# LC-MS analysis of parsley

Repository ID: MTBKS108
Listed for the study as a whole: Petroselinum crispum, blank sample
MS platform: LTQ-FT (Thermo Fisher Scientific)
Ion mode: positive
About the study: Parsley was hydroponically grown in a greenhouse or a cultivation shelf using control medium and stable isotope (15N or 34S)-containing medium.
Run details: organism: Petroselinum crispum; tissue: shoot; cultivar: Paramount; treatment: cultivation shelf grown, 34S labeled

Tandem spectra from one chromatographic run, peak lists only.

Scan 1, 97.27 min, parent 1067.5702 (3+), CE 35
(1048.654;21)
(1034.558;39)
(1020.070;100)
(1006.928;16)
(994.827;26)
(993.327;16)
(967.732;55)
(953.718;33)
(950.966;57)
(933.710;24)
(919.468;26)
(895.927;31)
(808.417;72)
(757.525;76)
(753.152;28)
(721.370;74)
(690.400;21)
(666.908;34)
(585.204;93)
(577.514;25)
(565.439;35)
(475.479;35)

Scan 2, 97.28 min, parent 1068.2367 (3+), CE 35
(1051.097;27)
(1049.922;56)
(1035.515;17)
(1023.874;18)
(1009.702;50)
(1008.271;100)
(995.660;10)
(979.683;8)
(968.974;19)
(963.164;16)
(947.554;12)
(945.388;11)
(937.272;9)
(933.701;10)
(927.678;5)
(925.536;35)
(907.469;12)
(903.549;17)
(871.879;11)
(867.638;9)
(828.621;15)
(812.441;14)
(759.879;8)
(737.656;38)
(726.418;38)
(725.535;16)
(721.563;32)
(668.390;27)
(667.722;8)
(663.556;15)
(656.563;6)
(655.505;10)
(633.245;6)
(583.853;18)
(519.310;5)
(358.411;13)

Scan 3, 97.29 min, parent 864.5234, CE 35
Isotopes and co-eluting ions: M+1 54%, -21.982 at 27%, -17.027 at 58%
(847.319;100)
(846.689;25)
(845.726;32)
(833.753;9)
(832.683;8)
(828.823;16)
(827.877;10)
(807.721;8)
(805.724;12)
(804.720;20)
(803.685;29)
(801.563;22)
(790.054;11)
(787.282;9)
(778.619;18)
(771.636;11)
(758.601;10)
(743.110;30)
(740.027;10)
(736.366;8)
(712.991;17)
(698.974;14)
(683.090;40)
(677.460;8)
(636.457;9)
(625.305;11)
(587.194;19)
(578.517;8)
(567.383;10)
(545.406;15)
(519.430;10)
(501.448;12)
(463.732;9)
(445.032;8)
(438.275;8)
(404.337;8)

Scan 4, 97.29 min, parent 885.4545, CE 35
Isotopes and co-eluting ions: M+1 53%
(869.011;4)
(867.742;5)
(866.620;16)
(853.319;3)
(851.760;3)
(841.557;3)
(825.648;3)
(816.335;3)
(813.560;3)
(797.858;3)
(787.582;2)
(782.537;2)
(759.546;3)
(754.765;3)
(733.500;3)
(721.415;100)
(715.035;3)
(713.557;3)
(712.200;3)
(700.486;4)
(696.493;4)
(691.193;3)
(687.614;2)
(675.453;2)
(666.279;2)
(614.403;2)
(607.298;2)
(592.420;3)
(589.443;5)
(557.447;12)
(543.792;3)
(537.145;2)
(489.189;2)
(479.473;3)
(435.314;4)
(350.359;3)

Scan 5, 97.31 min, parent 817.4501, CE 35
(799.717;42)
(798.538;36)
(785.359;13)
(771.927;11)
(759.564;6)
(758.803;7)
(755.916;14)
(731.323;31)
(728.466;12)
(719.588;10)
(715.493;8)
(706.479;7)
(693.424;16)
(688.821;8)
(679.367;19)
(662.680;12)
(655.614;13)
(654.627;32)
(653.746;11)
(652.405;8)
(636.450;15)
(567.373;31)
(565.413;18)
(563.564;13)
(551.492;16)
(539.302;13)
(537.566;12)
(523.559;13)
(507.291;100)
(493.512;18)
(492.708;8)
(491.338;17)
(349.178;16)
(347.210;17)
(327.366;13)
(287.045;11)

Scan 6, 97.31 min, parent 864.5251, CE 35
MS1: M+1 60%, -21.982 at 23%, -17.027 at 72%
(847.755;30)
(847.025;100)
(845.634;26)
(829.421;18)
(828.729;10)
(827.457;9)
(819.475;7)
(818.604;12)
(806.985;14)
(805.138;28)
(804.275;13)
(803.376;12)
(801.510;8)
(789.513;8)
(775.772;7)
(761.867;8)
(743.408;49)
(724.086;7)
(711.695;8)
(699.703;10)
(683.193;31)
(679.636;10)
(679.008;12)
(665.199;19)
(651.912;7)
(636.637;11)
(612.151;8)
(577.885;23)
(542.474;7)
(529.451;8)
(511.295;9)
(501.422;8)
(477.335;9)
(445.539;7)
(373.228;8)
(308.097;10)

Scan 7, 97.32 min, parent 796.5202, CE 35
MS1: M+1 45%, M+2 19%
(779.817;10)
(778.940;42)
(778.025;100)
(768.585;11)
(765.494;25)
(751.926;9)
(750.785;14)
(737.648;14)
(736.297;12)
(735.341;14)
(734.538;71)
(722.467;13)
(720.850;10)
(719.684;11)
(716.169;23)
(678.878;27)
(669.233;9)
(634.274;32)
(622.968;23)
(618.135;11)
(580.416;10)
(538.385;15)
(533.733;14)
(519.623;28)
(516.521;9)
(507.682;14)
(496.553;14)
(468.533;18)
(467.352;35)
(464.172;13)
(451.446;12)
(414.468;12)
(389.223;12)
(363.434;10)
(342.175;19)
(289.254;15)

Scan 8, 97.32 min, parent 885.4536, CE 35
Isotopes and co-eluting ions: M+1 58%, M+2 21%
(867.754;11)
(866.596;9)
(852.026;2)
(848.668;3)
(842.439;2)
(841.800;4)
(840.770;4)
(839.430;6)
(827.986;3)
(825.330;3)
(811.444;4)
(810.300;3)
(801.512;4)
(798.653;2)
(781.776;2)
(771.828;3)
(760.508;3)
(759.622;7)
(750.618;2)
(745.490;3)
(743.294;3)
(721.424;100)
(702.216;2)
(685.696;3)
(659.729;3)
(656.553;2)
(641.632;2)
(625.296;4)
(598.372;2)
(575.458;3)
(557.426;13)
(556.582;4)
(537.576;2)
(451.479;2)
(435.426;3)

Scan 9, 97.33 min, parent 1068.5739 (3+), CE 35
(1524.202;30)
(1523.016;23)
(1464.420;25)
(1336.986;19)
(1334.487;10)
(1202.241;19)
(1201.352;16)
(1162.291;24)
(1093.595;12)
(1088.124;25)
(1051.220;93)
(1050.041;86)
(1023.462;13)
(1019.152;12)
(1017.849;34)
(1001.134;34)
(986.892;14)
(935.227;37)
(934.358;100)
(909.695;22)
(882.667;25)
(846.846;55)
(844.745;14)
(835.072;48)
(817.755;24)
(812.563;37)
(760.476;24)
(743.777;31)
(702.112;12)
(675.633;11)
(635.581;28)
(620.498;40)
(612.578;10)
(479.277;16)
(356.295;13)
(329.296;28)

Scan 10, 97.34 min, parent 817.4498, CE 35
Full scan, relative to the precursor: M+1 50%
(799.496;63)
(798.598;19)
(771.825;8)
(769.851;9)
(757.417;18)
(756.396;7)
(755.609;8)
(746.677;9)
(732.373;8)
(731.401;42)
(729.706;8)
(728.337;13)
(712.990;13)
(693.609;23)
(689.628;10)
(687.593;10)
(675.621;11)
(673.757;11)
(663.314;8)
(655.467;24)
(654.518;53)
(637.027;11)
(617.501;11)
(579.740;10)
(567.451;64)
(566.476;13)
(565.548;7)
(551.335;17)
(539.632;22)
(507.310;100)
(493.285;19)
(492.290;18)
(491.371;10)
(437.361;7)
(349.139;8)
(307.380;8)

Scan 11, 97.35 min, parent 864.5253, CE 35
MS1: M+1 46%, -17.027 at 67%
(847.619;83)
(846.981;100)
(845.533;35)
(829.047;12)
(819.421;10)
(818.159;16)
(802.899;10)
(776.978;6)
(775.860;6)
(746.626;9)
(743.360;47)
(730.617;10)
(723.585;8)
(699.349;9)
(689.704;9)
(685.188;8)
(683.213;38)
(679.233;7)
(665.385;15)
(655.368;5)
(642.328;7)
(639.222;14)
(611.239;14)
(579.545;8)
(561.717;11)
(553.432;7)
(549.566;10)
(545.945;6)
(521.279;9)
(501.583;8)
(477.248;10)
(463.815;6)
(417.134;9)
(353.160;10)
(329.387;7)
(311.164;19)

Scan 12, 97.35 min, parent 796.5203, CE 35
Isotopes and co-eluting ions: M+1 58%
(781.489;11)
(779.812;18)
(778.620;100)
(777.453;35)
(752.821;13)
(750.510;46)
(739.256;7)
(736.327;11)
(735.444;46)
(734.367;67)
(733.002;15)
(721.562;15)
(717.585;17)
(716.590;32)
(707.317;11)
(684.551;8)
(665.485;7)
(636.835;8)
(633.775;9)
(632.456;42)
(623.719;8)
(599.414;7)
(591.475;35)
(589.669;9)
(580.333;26)
(519.414;7)
(508.404;9)
(503.275;10)
(491.406;7)
(473.266;8)
(468.476;24)
(442.212;21)
(424.361;16)
(342.383;18)
(302.110;8)
(291.146;7)

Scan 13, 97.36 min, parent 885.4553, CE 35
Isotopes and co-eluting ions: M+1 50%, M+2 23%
(869.309;2)
(867.668;10)
(866.591;7)
(853.586;2)
(839.684;3)
(831.552;2)
(828.434;4)
(811.557;3)
(804.602;2)
(793.534;3)
(786.721;3)
(773.820;5)
(759.235;6)
(754.799;3)
(751.617;3)
(747.315;4)
(741.528;3)
(725.228;4)
(721.483;100)
(710.897;2)
(708.968;2)
(685.445;3)
(683.446;6)
(675.558;3)
(671.556;4)
(597.335;2)
(591.514;2)
(587.557;3)
(581.493;3)
(573.706;2)
(572.815;4)
(559.358;2)
(557.471;13)
(465.433;2)
(287.097;2)

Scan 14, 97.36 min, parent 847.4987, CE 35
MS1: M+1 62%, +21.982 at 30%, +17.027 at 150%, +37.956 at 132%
(829.585;100)
(828.467;70)
(803.601;50)
(791.251;15)
(789.842;30)
(789.165;40)
(787.640;30)
(782.907;22)
(773.353;28)
(772.657;15)
(759.485;31)
(747.904;34)
(737.097;21)
(718.702;19)
(717.881;24)
(716.823;16)
(714.079;16)
(702.679;17)
(691.197;16)
(683.340;56)
(677.561;21)
(665.364;21)
(629.852;16)
(626.419;18)
(615.763;17)
(603.518;27)
(596.756;41)
(595.533;22)
(594.805;29)
(568.617;31)
(553.509;16)
(537.369;23)
(508.468;15)
(501.422;69)
(371.197;23)
(298.104;16)

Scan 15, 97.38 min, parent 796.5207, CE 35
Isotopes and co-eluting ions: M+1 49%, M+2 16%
(779.920;14)
(778.992;21)
(778.278;42)
(777.472;46)
(772.881;17)
(769.593;13)
(760.453;15)
(751.997;15)
(750.974;17)
(739.759;10)
(738.374;17)
(735.308;22)
(734.261;100)
(701.293;8)
(700.572;17)
(692.955;13)
(684.538;19)
(673.504;8)
(652.614;15)
(632.609;19)
(623.644;8)
(613.399;8)
(609.688;10)
(606.522;10)
(597.173;11)
(591.803;9)
(585.436;11)
(541.361;9)
(525.567;13)
(519.794;18)
(482.008;8)
(469.505;19)
(467.956;9)
(466.714;15)
(458.227;11)
(325.736;11)

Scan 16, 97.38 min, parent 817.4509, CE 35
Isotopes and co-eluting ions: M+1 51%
(799.589;38)
(798.654;34)
(772.847;8)
(771.483;10)
(759.703;11)
(757.789;12)
(731.571;18)
(729.645;13)
(728.853;8)
(719.477;8)
(715.554;8)
(714.762;10)
(703.023;8)
(700.053;15)
(693.537;24)
(689.625;22)
(655.777;7)
(654.406;64)
(635.675;8)
(627.641;8)
(580.441;7)
(567.387;52)
(565.454;9)
(549.340;8)
(545.461;8)
(539.362;33)
(535.749;10)
(533.175;7)
(527.503;7)
(517.598;8)
(507.305;100)
(501.957;11)
(492.335;7)
(491.286;10)
(467.411;11)
(393.300;8)

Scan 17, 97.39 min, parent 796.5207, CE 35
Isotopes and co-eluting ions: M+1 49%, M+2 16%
(779.776;56)
(779.137;44)
(769.839;11)
(753.745;34)
(742.893;12)
(739.139;9)
(737.419;10)
(735.928;44)
(735.121;44)
(725.502;10)
(705.884;16)
(682.608;10)
(681.445;12)
(651.751;11)
(633.564;34)
(623.359;100)
(621.314;10)
(614.618;11)
(611.173;11)
(608.924;11)
(607.452;43)
(588.916;9)
(553.550;11)
(544.991;20)
(525.425;27)
(519.427;15)
(499.404;11)
(491.363;24)
(487.545;19)
(479.460;11)
(477.305;10)
(469.706;12)
(457.484;10)
(455.399;10)
(359.242;14)
(337.233;11)

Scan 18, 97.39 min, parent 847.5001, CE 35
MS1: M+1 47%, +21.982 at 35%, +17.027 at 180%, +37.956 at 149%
(829.726;100)
(828.776;91)
(811.702;29)
(801.030;68)
(787.640;78)
(783.293;28)
(747.680;32)
(743.355;48)
(733.544;36)
(732.467;31)
(714.500;28)
(704.223;44)
(703.094;38)
(701.367;42)
(684.663;29)
(657.647;34)
(631.502;50)
(602.071;32)
(593.309;26)
(569.360;53)
(568.465;27)
(567.539;58)
(552.622;27)
(551.324;42)
(524.234;27)
(520.302;34)
(518.571;73)
(501.575;84)
(477.321;30)
(475.676;38)
(471.310;31)
(457.244;43)
(431.134;29)
(405.350;29)
(390.085;50)
(354.847;31)

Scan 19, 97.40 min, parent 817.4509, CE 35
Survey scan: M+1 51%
(800.713;8)
(799.591;74)
(771.554;6)
(760.481;7)
(745.387;14)
(732.378;8)
(731.569;12)
(729.349;6)
(719.529;14)
(715.397;6)
(706.356;6)
(693.556;9)
(689.686;10)
(687.674;5)
(677.652;10)
(672.836;8)
(663.518;6)
(655.559;12)
(654.908;10)
(653.950;7)
(629.150;5)
(589.160;11)
(568.421;22)
(567.305;64)
(565.599;11)
(547.243;5)
(539.383;30)
(535.452;9)
(508.310;17)
(507.277;100)
(493.398;18)
(491.400;10)
(436.412;8)
(395.208;10)
(350.215;6)
(349.222;6)

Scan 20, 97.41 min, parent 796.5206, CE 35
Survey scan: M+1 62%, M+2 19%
(780.150;13)
(779.432;35)
(769.420;12)
(767.528;16)
(763.648;11)
(762.626;13)
(755.232;24)
(753.618;13)
(751.726;14)
(736.816;37)
(735.624;24)
(734.317;12)
(716.482;18)
(708.257;13)
(665.030;10)
(649.536;13)
(640.388;13)
(634.489;10)
(633.771;11)
(628.063;14)
(623.374;100)
(613.625;10)
(611.917;11)
(580.127;16)
(575.523;10)
(569.346;10)
(557.638;14)
(550.617;10)
(535.254;13)
(533.121;10)
(525.402;11)
(519.474;39)
(516.159;12)
(503.122;10)
(500.982;18)
(491.377;25)

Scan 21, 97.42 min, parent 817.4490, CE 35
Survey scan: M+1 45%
(809.077;9)
(800.556;39)
(799.655;44)
(782.585;10)
(774.679;13)
(773.713;7)
(772.697;11)
(745.201;11)
(731.388;7)
(729.539;13)
(719.526;16)
(717.742;10)
(710.497;10)
(693.553;9)
(689.489;13)
(687.216;8)
(677.830;8)
(674.477;8)
(663.569;13)
(656.841;11)
(655.195;19)
(602.604;7)
(585.429;14)
(568.374;11)
(567.473;46)
(566.792;8)
(544.054;8)
(539.513;16)
(508.371;16)
(507.211;100)
(493.561;19)
(492.438;8)
(462.373;7)
(457.373;8)
(349.252;15)
(348.124;7)

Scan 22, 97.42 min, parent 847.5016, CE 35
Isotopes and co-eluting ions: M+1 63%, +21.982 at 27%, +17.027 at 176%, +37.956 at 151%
(829.605;100)
(828.566;100)
(800.802;18)
(789.690;14)
(745.537;13)
(743.363;39)
(732.656;20)
(729.924;13)
(705.576;12)
(698.503;27)
(691.490;14)
(685.027;38)
(683.483;15)
(665.204;19)
(662.723;24)
(659.679;17)
(641.406;14)
(595.592;21)
(581.421;19)
(579.503;18)
(567.378;18)
(561.432;24)
(548.616;22)
(539.491;12)
(529.854;15)
(522.139;15)
(519.283;12)
(517.555;12)
(516.474;20)
(501.355;32)
(465.283;32)
(461.289;13)
(406.342;15)
(395.236;25)
(381.245;13)
(367.294;14)

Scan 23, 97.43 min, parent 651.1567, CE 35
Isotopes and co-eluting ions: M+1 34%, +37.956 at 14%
(633.383;3)
(632.522;5)
(565.226;5)
(519.116;60)
(501.202;2)
(433.176;4)
(363.341;4)
(271.059;100)

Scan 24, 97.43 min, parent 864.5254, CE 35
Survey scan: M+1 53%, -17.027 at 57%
(848.435;14)
(847.207;100)
(829.126;8)
(819.609;2)
(804.930;2)
(798.693;2)
(763.748;3)
(761.772;5)
(744.462;9)
(743.271;23)
(731.191;5)
(730.211;2)
(713.859;2)
(697.485;2)
(683.534;14)
(682.916;9)
(665.242;4)
(639.464;4)
(637.355;2)
(611.130;2)
(583.288;2)
(567.515;3)
(553.499;3)
(525.368;2)
(521.512;3)
(519.109;6)
(501.595;2)
(483.526;3)
(481.687;3)
(416.814;4)
(415.283;2)
(357.367;3)
(353.375;3)
(329.219;4)

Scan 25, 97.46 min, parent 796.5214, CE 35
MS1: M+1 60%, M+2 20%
(780.518;13)
(779.492;71)
(778.586;81)
(766.952;16)
(761.482;12)
(751.929;13)
(748.184;15)
(739.486;12)
(735.141;100)
(723.604;13)
(722.747;13)
(721.763;17)
(716.974;13)
(709.777;12)
(699.027;16)
(667.434;25)
(664.132;31)
(662.610;17)
(657.455;15)
(635.743;39)
(633.571;48)
(623.605;77)
(593.425;14)
(563.681;14)
(547.079;12)
(521.333;12)
(519.318;41)
(491.315;11)
(489.599;13)
(470.353;28)
(469.281;17)
(457.406;15)
(445.392;17)
(443.726;11)
(365.092;17)
(264.278;11)

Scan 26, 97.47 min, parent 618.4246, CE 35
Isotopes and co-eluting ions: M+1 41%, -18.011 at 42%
(601.470;5)
(600.477;43)
(599.507;100)
(582.514;10)
(581.416;22)
(571.860;4)
(563.352;4)
(561.557;23)
(559.427;20)
(557.666;8)
(543.462;5)
(525.314;7)
(499.672;5)
(432.274;7)
(431.354;15)
(429.352;4)
(393.263;8)
(391.437;5)
(379.455;4)
(377.316;6)
(367.302;5)
(364.157;4)
(363.325;9)
(351.238;5)
(337.402;4)
(335.269;4)
(301.308;6)
(299.267;5)
(275.288;4)
(263.085;4)
(261.102;5)
(236.925;6)
(225.095;10)
(221.159;13)
(211.216;7)
(179.091;4)

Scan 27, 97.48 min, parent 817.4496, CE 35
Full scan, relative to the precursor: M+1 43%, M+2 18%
(800.642;25)
(799.505;45)
(781.831;8)
(773.532;8)
(771.676;5)
(757.698;10)
(745.485;13)
(744.447;9)
(741.651;4)
(720.483;5)
(719.631;5)
(717.731;5)
(693.373;8)
(678.543;5)
(673.645;5)
(671.990;5)
(661.560;7)
(656.643;5)
(655.600;10)
(616.969;5)
(615.296;4)
(599.724;6)
(568.294;23)
(567.281;100)
(555.570;5)
(551.334;7)
(540.367;6)
(539.378;21)
(535.584;4)
(521.400;5)
(508.368;28)
(507.281;87)
(493.296;17)
(492.369;5)
(349.211;13)
(286.358;5)

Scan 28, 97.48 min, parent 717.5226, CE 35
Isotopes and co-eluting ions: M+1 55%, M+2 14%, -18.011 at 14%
(699.394;100)
(686.544;9)
(681.678;6)
(671.610;18)
(662.459;7)
(659.916;9)
(658.879;8)
(657.680;7)
(656.974;8)
(629.389;10)
(615.605;5)
(605.579;6)
(603.639;13)
(591.474;15)
(583.500;62)
(566.720;6)
(545.332;6)
(529.331;19)
(505.420;9)
(491.498;39)
(489.377;7)
(471.388;5)
(466.461;14)
(441.287;8)
(424.431;7)
(409.407;8)
(405.388;6)
(387.477;8)
(386.144;7)
(376.431;11)
(341.395;8)
(325.156;10)
(316.080;10)
(303.232;6)
(265.193;7)
(233.246;12)

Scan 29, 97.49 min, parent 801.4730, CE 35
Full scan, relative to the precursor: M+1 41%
(783.574;3)
(729.717;3)
(703.588;8)
(689.541;3)
(663.564;3)
(639.693;3)
(636.605;3)
(551.447;37)
(491.364;100)
(453.203;2)
(333.238;10)

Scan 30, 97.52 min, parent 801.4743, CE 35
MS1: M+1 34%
(783.569;4)
(729.606;2)
(703.519;6)
(689.536;2)
(639.416;2)
(636.654;3)
(551.364;36)
(491.375;100)
(453.349;2)
(333.374;10)

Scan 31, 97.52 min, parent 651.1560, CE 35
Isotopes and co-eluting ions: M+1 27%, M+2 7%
(633.532;4)
(632.500;5)
(565.233;5)
(519.126;61)
(475.246;2)
(433.056;6)
(363.414;2)
(271.056;100)

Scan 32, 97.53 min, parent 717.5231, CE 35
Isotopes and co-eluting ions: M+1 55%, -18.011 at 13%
(699.882;100)
(699.030;81)
(681.507;11)
(675.993;8)
(673.625;12)
(660.809;14)
(659.718;25)
(657.497;28)
(653.149;9)
(619.416;10)
(613.587;7)
(591.300;12)
(583.545;65)
(577.479;9)
(576.601;9)
(568.788;9)
(559.503;11)
(549.968;8)
(530.947;8)
(511.514;12)
(505.524;11)
(503.358;8)
(491.518;24)
(479.323;8)
(475.020;8)
(471.376;7)
(467.698;17)
(451.301;10)
(445.442;8)
(439.064;15)
(421.410;8)
(407.301;19)
(401.349;7)
(373.313;9)
(313.190;10)
(269.314;16)

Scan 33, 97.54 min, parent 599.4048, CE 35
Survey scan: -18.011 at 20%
(581.520;100)
(580.802;29)
(571.562;9)
(567.754;6)
(563.441;10)
(553.239;8)
(541.453;6)
(525.233;7)
(515.434;13)
(507.408;47)
(445.379;5)
(441.395;7)
(431.464;9)
(419.411;8)
(417.327;5)
(415.242;6)
(401.381;5)
(391.340;16)
(377.412;5)
(373.315;5)
(365.408;9)
(364.319;5)
(355.365;6)
(353.430;5)
(349.397;6)
(327.260;6)
(319.292;5)
(299.201;6)
(287.330;5)
(275.194;6)
(233.158;8)
(223.281;6)
(221.174;23)
(209.095;8)
(207.148;5)
(203.204;5)

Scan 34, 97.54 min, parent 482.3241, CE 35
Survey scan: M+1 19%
(465.213;13)
(464.261;100)
(463.562;14)
(451.233;4)
(421.049;5)
(399.894;3)
(341.338;73)

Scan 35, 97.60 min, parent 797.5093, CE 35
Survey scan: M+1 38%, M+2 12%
(779.612;100)
(778.744;36)
(778.079;17)
(761.474;46)
(739.703;18)
(735.420;88)
(724.027;12)
(721.704;33)
(701.514;11)
(693.791;12)
(685.300;18)
(680.533;13)
(671.394;11)
(652.543;13)
(633.676;66)
(623.391;12)
(621.567;31)
(611.542;9)
(599.080;14)
(593.656;10)
(553.979;10)
(551.840;17)
(550.525;13)
(531.822;21)
(531.206;12)
(519.508;72)
(511.452;13)
(489.844;12)
(469.489;17)
(468.669;12)
(464.385;14)
(405.360;10)
(391.212;10)
(333.196;14)
(291.099;11)
(239.087;15)

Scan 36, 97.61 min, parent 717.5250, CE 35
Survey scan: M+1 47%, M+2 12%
(700.505;5)
(699.679;100)
(698.749;34)
(685.187;9)
(681.604;17)
(662.155;5)
(657.359;8)
(615.762;16)
(614.815;7)
(591.406;10)
(583.560;55)
(582.911;9)
(575.313;5)
(573.470;6)
(564.565;6)
(563.635;5)
(560.008;5)
(559.366;6)
(557.737;5)
(545.555;5)
(533.352;5)
(525.686;4)
(507.375;10)
(505.516;14)
(493.410;9)
(491.378;10)
(477.345;7)
(451.441;6)
(449.420;6)
(443.239;10)
(439.350;5)
(425.412;6)
(423.272;9)
(413.278;9)
(407.351;7)
(235.209;6)

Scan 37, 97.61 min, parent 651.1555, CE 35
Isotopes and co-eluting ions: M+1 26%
(633.618;4)
(632.765;6)
(565.285;5)
(519.217;61)
(475.163;4)
(433.063;6)
(403.196;2)
(271.120;100)

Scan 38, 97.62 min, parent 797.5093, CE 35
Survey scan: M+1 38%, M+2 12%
(780.584;89)
(779.530;52)
(765.926;15)
(746.541;25)
(739.633;18)
(738.507;15)
(736.310;94)
(734.579;17)
(685.480;20)
(668.617;15)
(654.676;17)
(636.868;36)
(635.547;69)
(634.449;17)
(633.635;43)
(601.241;29)
(598.253;27)
(591.439;14)
(571.482;47)
(570.627;20)
(537.229;24)
(532.358;16)
(525.551;21)
(521.352;15)
(520.516;31)
(519.233;100)
(501.264;15)
(491.658;20)
(483.459;15)
(469.140;33)
(465.317;21)
(456.465;19)
(455.407;29)
(453.780;18)
(389.200;15)
(301.116;15)

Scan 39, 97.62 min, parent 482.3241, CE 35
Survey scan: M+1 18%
(465.325;23)
(464.229;100)
(421.266;8)
(341.337;66)

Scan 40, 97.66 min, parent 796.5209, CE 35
(779.491;100)
(778.517;35)
(765.456;15)
(756.766;12)
(754.009;10)
(751.488;12)
(748.332;10)
(739.408;16)
(737.794;14)
(736.003;12)
(734.877;37)
(706.038;10)
(684.667;13)
(665.682;9)
(663.710;11)
(659.440;9)
(651.670;22)
(635.678;14)
(633.735;21)
(633.047;20)
(627.581;8)
(625.659;18)
(583.447;14)
(581.373;8)
(532.974;9)
(519.433;79)
(516.992;23)
(491.396;14)
(481.346;13)
(477.103;9)
(455.405;19)
(451.128;17)
(440.923;13)
(425.282;11)
(342.010;10)
(304.944;12)
